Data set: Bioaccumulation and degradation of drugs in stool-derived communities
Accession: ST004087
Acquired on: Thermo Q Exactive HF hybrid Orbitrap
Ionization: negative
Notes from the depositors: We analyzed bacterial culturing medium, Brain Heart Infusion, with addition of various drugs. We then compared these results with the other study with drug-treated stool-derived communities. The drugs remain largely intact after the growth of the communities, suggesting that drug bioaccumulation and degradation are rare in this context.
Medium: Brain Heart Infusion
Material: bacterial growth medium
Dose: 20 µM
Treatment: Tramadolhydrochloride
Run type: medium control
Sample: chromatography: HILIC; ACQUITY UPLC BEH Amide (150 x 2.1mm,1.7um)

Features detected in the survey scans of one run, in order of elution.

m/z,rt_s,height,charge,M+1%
564.180,183,2.1e5,-,-
347.157,184,6.4e5,1,14
578.689,184,4.7e5,2,49
324.037,184,3.8e5,-,-
375.152,184,2.2e5,-,-
338.067,184,2.0e5,-,-
458.078,184,1.7e5,-,-
649.082,184,1.4e5,-,-
344.040,184,3.7e5,-,-
113.936,184,7.7e5,-,-
79.956,184,1.8e5,-,-
314.055,184,1.4e5,-,-
116.071,185,1.3e6,-,-
196.923,185,1.1e6,-,-
210.904,185,1.1e6,-,-
158.978,185,9.3e5,1,13
282.157,185,5.8e5,1,14
97.959,185,4.1e5,-,-
288.987,185,3.5e5,-,-
196.885,185,2.5e5,-,-
173.926,185,3.9e5,-,-
356.990,185,2.9e5,-,-
191.029,185,2.8e5,-,-
216.909,185,2.0e5,-,-
259.022,186,6.3e5,-,-
421.075,186,3.6e5,-,-
301.199,186,3.1e5,-,-
458.031,186,1.6e5,2,44
190.969,186,5.8e5,-,-
350.103,186,5.5e5,1,13
273.193,186,4.5e5,1,14
618.672,186,2.8e5,2,57
489.056,186,1.9e5,-,-
457.538,187,3.0e5,-,-
530.294,187,2.0e5,1,24
477.542,188,2.7e5,2,33
457.047,188,1.5e5,-,-
477.050,189,3.0e5,-,-
111.008,189,1.4e6,-,-
96.969,189,1.3e6,-,-
